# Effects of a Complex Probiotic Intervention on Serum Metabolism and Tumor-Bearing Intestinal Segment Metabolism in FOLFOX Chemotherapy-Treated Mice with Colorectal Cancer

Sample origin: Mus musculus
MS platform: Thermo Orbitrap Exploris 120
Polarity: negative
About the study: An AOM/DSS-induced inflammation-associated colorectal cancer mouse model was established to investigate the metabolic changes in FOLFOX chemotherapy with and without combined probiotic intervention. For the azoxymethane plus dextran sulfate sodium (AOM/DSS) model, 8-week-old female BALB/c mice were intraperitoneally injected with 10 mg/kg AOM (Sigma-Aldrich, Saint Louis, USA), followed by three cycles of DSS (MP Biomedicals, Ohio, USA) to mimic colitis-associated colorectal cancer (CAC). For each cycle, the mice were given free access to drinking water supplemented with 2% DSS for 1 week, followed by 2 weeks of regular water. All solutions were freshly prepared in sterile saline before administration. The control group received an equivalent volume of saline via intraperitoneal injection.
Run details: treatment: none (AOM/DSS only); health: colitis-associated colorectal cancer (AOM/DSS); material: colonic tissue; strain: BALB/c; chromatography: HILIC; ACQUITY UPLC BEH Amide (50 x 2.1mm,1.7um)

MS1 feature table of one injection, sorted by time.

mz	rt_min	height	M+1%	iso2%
528.308	1.81	1.1e6	37	-
546.315	1.81	6.9e5	-	-
549.290	1.81	6.1e5	-	-
620.351	1.81	5.3e5	-	-
577.360	1.81	4.9e5	-	-
867.537	1.81	4.4e5	47	-
626.300	1.81	3.9e5	-	-
83.025	1.81	3.8e5	-	-
527.307	1.81	3.5e5	-	-
515.308	1.81	2.9e5	-	-
209.045	1.81	1.6e5	-	-
364.123	1.81	1.1e5	-	-
911.559	1.82	9.1e5	35	-
102.027	1.82	6.3e5	-	-
485.090	1.82	6.1e5	17	-
907.529	1.82	6.1e5	68	-
520.256	1.82	4.9e5	-	-
642.275	1.82	3.9e5	-	-
640.344	1.82	3.7e5	-	-
843.536	1.82	3.7e5	-	-
536.230	1.82	3.5e5	-	-
983.523	1.82	2.8e5	-	-
655.355	1.82	2.4e5	-	-
473.116	1.82	2.3e5	-	-
599.283	1.82	2.2e5	-	-
294.178	1.82	1.7e5	-	-
166.062	1.82	1.7e5	-	-
648.225	1.82	1.5e5	-	-
83.013	1.82	1.4e5	-	-
346.053	1.82	1.1e5	-	-
328.095	1.82	1.1e5	-	-
413.289	1.82	9.3e4	-	-
581.319	1.83	8.7e5	-	-
247.111	1.83	8.4e5	-	-
654.323	1.83	6.3e5	-	-
73.029	1.83	6.3e5	-	-
977.587	1.83	6.0e5	-	-
967.548	1.83	5.9e5	43	-
484.279	1.83	5.9e5	-	-
98.506	1.83	5.3e5	-	-
913.573	1.83	4.4e5	-	-
177.990	1.83	4.3e5	-	-
636.422	1.83	4.2e5	-	-
562.222	1.83	3.9e5	-	-
179.032	1.83	3.8e5	-	-
423.153	1.83	3.1e5	-	-
620.285	1.83	2.8e5	-	-
98.171	1.83	2.6e5	-	-
652.308	1.83	2.2e5	-	-
979.603	1.83	2.2e5	-	-
193.001	1.83	2.1e5	-	-
641.088	1.83	1.8e5	-	-
148.040	1.83	1.7e5	-	-
243.134	1.83	1.6e5	-	-
88.012	1.83	1.4e5	-	-
116.035	1.83	9.8e4	-	-
182.031	1.83	9.5e4	-	-
502.292	1.84	1.0e6	33	-
871.527	1.84	5.8e5	-	-
596.285	1.84	5.4e5	-	-
488.089	1.84	5.2e5	22	-
957.626	1.84	5.0e5	-	-
542.284	1.84	3.5e5	-	-
612.259	1.84	3.1e5	-	-
392.032	1.84	2.6e5	-	-
599.259	1.84	2.6e5	-	-
615.233	1.84	2.0e5	-	-
395.032	1.84	1.8e5	-	-
206.020	1.84	1.5e5	-	-
146.024	1.84	1.1e5	-	-
253.039	1.84	1.0e5	-	-
448.281	1.85	1.1e6	-	-
293.175	1.85	9.2e5	-	-
95.280	1.85	3.3e5	-	-
555.304	1.85	2.8e5	-	-
545.259	1.85	1.8e5	-	-
781.500	1.85	1.7e5	-	-
112.040	1.85	1.6e5	-	-
805.498	1.85	1.5e5	-	-
190.017	1.85	1.5e5	-	-
272.033	1.85	1.4e5	-	-
169.061	1.85	1.3e5	-	-
454.118	1.85	1.3e5	-	-
236.104	1.85	1.2e5	-	-
614.329	1.86	1.1e6	34	-
552.328	1.86	8.8e5	27	-
458.263	1.86	5.9e5	-	-
144.030	1.86	5.9e5	-	-
628.307	1.86	5.8e5	35	-
855.499	1.86	5.6e5	71	-
494.240	1.86	4.6e5	-	-
578.294	1.86	3.3e5	-	-
121.029	1.86	3.3e5	-	-
258.054	1.86	3.1e5	-	-
510.213	1.86	2.8e5	-	-
158.060	1.86	2.4e5	-	-
95.025	1.86	2.3e5	-	-
356.169	1.86	1.9e5	-	-
321.049	1.86	1.6e5	-	-
227.201	1.86	1.6e5	-	-
